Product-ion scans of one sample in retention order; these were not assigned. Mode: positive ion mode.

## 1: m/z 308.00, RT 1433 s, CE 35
very strong [>50%]	289.77
strong [15-50%]	271.04; 272.22; 272.86; 193.08
medium [4-15%]	254.92; 280.90; 244.22; 98.86

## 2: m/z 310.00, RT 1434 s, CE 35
very strong [>50%]	292.75; 293.94
strong [15-50%]	274.77; 264.98; 300.90
medium [4-15%]	235.91

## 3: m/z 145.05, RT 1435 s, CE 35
very strong [>50%]	144.67
weak [<4%]	134.98

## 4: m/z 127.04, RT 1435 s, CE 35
very strong [>50%]	126.67

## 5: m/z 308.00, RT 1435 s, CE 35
very strong [>50%]	289.72; 290.76
medium [4-15%]	272.89; 285.26; 226.80
weak [<4%]	244.76

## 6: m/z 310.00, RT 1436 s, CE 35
very strong [>50%]	292.71
strong [15-50%]	281.71; 271.22; 275.21; 264.91
medium [4-15%]	203.82; 266.02; 289.73; 267.03; 251.80

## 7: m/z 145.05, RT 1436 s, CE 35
very strong [>50%]	144.67

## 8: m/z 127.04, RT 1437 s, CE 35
very strong [>50%]	126.54
weak [<4%]	127.53

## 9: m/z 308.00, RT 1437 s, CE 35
very strong [>50%]	272.90
strong [15-50%]	195.91; 271.14; 306.08
medium [4-15%]	230.91; 233.93; 261.33

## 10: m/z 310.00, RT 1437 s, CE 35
very strong [>50%]	291.78
strong [15-50%]	292.89
medium [4-15%]	301.28; 263.85; 267.79; 281.95; 278.82; 265.16

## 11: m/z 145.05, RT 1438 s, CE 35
very strong [>50%]	144.66
weak [<4%]	143.06

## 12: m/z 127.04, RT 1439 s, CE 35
very strong [>50%]	126.47
weak [<4%]	127.52

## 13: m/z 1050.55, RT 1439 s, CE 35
very strong [>50%]	1050.18
medium [4-15%]	594.03; 431.94; 595.13
weak [<4%]	432.97; 888.05; 918.03; 414.00; 1032.02; 1033.13

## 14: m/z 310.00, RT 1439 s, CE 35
very strong [>50%]	291.73
strong [15-50%]	292.83
medium [4-15%]	250.85; 227.82; 183.82; 249.93
weak [<4%]	274.92

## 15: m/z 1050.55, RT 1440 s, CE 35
very strong [>50%]	1050.16
medium [4-15%]	594.02; 431.94; 595.10
weak [<4%]	433.02; 888.08; 918.24; 1033.24; 1032.14; 919.06

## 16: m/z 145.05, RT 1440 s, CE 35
very strong [>50%]	144.55

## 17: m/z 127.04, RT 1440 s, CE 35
very strong [>50%]	126.54

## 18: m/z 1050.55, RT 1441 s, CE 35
very strong [>50%]	595.03; 432.99; 431.96; 593.99
strong [15-50%]	596.15; 889.11; 919.18; 1033.16
medium [4-15%]	1034.15; 434.07

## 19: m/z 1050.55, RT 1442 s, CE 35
very strong [>50%]	594.05; 431.96
strong [15-50%]	595.01; 433.10; 888.17
medium [4-15%]	1033.18; 918.12; 1032.10; 919.14; 414.04

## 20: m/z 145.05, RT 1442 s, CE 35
very strong [>50%]	144.52

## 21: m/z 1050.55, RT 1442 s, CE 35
very strong [>50%]	595.02; 432.94; 594.07; 431.99
strong [15-50%]	919.02; 596.15; 889.01; 1034.12
medium [4-15%]	920.19; 433.97

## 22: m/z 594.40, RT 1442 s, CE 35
very strong [>50%]	594.02
weak [<4%]	575.93; 577.09

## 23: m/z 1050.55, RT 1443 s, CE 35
very strong [>50%]	594.03; 431.98
strong [15-50%]	595.03; 433.09; 888.16
medium [4-15%]	1033.22; 918.12; 1032.11; 414.03; 919.07

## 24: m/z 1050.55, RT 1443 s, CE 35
very strong [>50%]	594.98; 432.95; 431.96; 594.08
strong [15-50%]	889.18; 596.10; 1033.16
medium [4-15%]	919.12; 434.10; 890.16

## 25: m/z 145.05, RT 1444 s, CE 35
very strong [>50%]	144.53

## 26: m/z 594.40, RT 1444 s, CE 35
very strong [>50%]	594.03
weak [<4%]	576.02

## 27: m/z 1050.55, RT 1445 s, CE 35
very strong [>50%]	593.99; 431.91
strong [15-50%]	595.05; 433.00; 918.09
medium [4-15%]	1033.15; 919.13; 413.92; 888.11; 889.05

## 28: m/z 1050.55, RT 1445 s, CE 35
very strong [>50%]	595.06; 433.03; 594.04; 431.99
strong [15-50%]	596.11; 889.10
medium [4-15%]	919.15; 1034.12; 1033.06; 434.06

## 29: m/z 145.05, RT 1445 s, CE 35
very strong [>50%]	144.55

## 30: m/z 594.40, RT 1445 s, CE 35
very strong [>50%]	594.02
weak [<4%]	575.97; 577.07

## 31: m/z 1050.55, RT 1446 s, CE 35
very strong [>50%]	431.98; 594.04
strong [15-50%]	595.08; 433.09
medium [4-15%]	888.05; 1032.08; 1033.15; 918.06; 889.04; 414.02

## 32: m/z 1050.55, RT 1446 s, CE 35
very strong [>50%]	595.05; 433.02; 594.07; 431.98
strong [15-50%]	919.12; 889.15; 596.08
medium [4-15%]	1033.10; 1034.13; 434.00

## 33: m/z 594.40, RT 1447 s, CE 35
very strong [>50%]	594.05
weak [<4%]	575.97; 577.06

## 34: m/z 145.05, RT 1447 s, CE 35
very strong [>50%]	144.57

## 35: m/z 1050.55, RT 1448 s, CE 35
very strong [>50%]	594.02; 431.90
strong [15-50%]	595.10; 433.02
medium [4-15%]	888.12; 1032.19; 1033.13; 918.05; 919.07; 413.90

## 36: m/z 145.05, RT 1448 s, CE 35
very strong [>50%]	133.86

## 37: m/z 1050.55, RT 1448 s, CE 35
very strong [>50%]	595.02; 432.96; 431.97; 594.09
strong [15-50%]	889.11; 596.11; 1033.17; 1034.16; 919.10
medium [4-15%]	434.09

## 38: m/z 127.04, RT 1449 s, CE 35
very strong [>50%]	117.98

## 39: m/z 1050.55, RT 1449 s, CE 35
very strong [>50%]	594.04; 431.98
strong [15-50%]	594.99; 433.04
medium [4-15%]	1032.09; 888.04; 1033.15; 918.05; 919.19; 889.20

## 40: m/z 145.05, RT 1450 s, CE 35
very strong [>50%]	144.49
weak [<4%]	145.49

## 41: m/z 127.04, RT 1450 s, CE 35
very strong [>50%]	126.44

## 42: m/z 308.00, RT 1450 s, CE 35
very strong [>50%]	307.61
weak [<4%]	290.68; 271.79; 144.81; 284.28; 277.86; 254.24; 275.30; 241.81

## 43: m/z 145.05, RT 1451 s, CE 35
very strong [>50%]	144.47

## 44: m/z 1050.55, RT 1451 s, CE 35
very strong [>50%]	594.00; 431.96
strong [15-50%]	595.06; 1032.12; 433.07; 918.12; 888.10
medium [4-15%]	1033.17; 919.10; 413.93

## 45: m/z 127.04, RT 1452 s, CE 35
very strong [>50%]	100.85

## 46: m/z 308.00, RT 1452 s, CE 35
very strong [>50%]	289.72
strong [15-50%]	272.76; 279.70
medium [4-15%]	289.02; 247.95; 261.90; 299.67; 233.90; 280.81; 271.74

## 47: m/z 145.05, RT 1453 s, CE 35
very strong [>50%]	143.09

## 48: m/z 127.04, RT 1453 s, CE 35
very strong [>50%]	115.89

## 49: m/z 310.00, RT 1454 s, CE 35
very strong [>50%]	291.70; 292.75
strong [15-50%]	263.82
medium [4-15%]	287.17; 267.75; 182.80
weak [<4%]	275.76

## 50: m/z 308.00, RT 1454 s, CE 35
very strong [>50%]	271.33; 281.86; 224.88

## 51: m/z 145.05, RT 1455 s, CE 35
very strong [>50%]	144.52

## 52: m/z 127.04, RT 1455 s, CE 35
very strong [>50%]	126.63

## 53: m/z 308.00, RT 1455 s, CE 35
very strong [>50%]	290.81; 272.31
medium [4-15%]	292.90; 261.75; 233.83; 265.91
weak [<4%]	235.13; 273.09; 277.87

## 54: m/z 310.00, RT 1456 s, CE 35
very strong [>50%]	291.76
strong [15-50%]	298.07
medium [4-15%]	301.91; 274.97; 295.09; 252.03
weak [<4%]	301.29

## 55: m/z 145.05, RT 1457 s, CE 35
very strong [>50%]	144.68

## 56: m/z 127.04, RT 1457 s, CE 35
very strong [>50%]	126.61

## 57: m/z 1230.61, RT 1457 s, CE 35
very strong [>50%]	1194.75; 414.99
strong [15-50%]	1033.00; 708.84; 900.98; 576.98; 870.82
medium [4-15%]	738.95; 1193.83; 1212.10

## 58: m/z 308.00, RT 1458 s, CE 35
very strong [>50%]	290.27
strong [15-50%]	271.79
medium [4-15%]	262.22; 212.16

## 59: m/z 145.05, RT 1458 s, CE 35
very strong [>50%]	144.58

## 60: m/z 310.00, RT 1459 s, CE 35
very strong [>50%]	291.82; 292.75
medium [4-15%]	263.71; 274.76; 281.87; 251.83; 268.33

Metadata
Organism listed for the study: Solanum lycopersicum
Acquired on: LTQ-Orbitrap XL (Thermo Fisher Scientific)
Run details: ecotype: Micro-Tom; cultivar: Micro-Tom; organism: Solanum lycopersicum; dev stage: stage 3 fruit; tissue: fruit
Project: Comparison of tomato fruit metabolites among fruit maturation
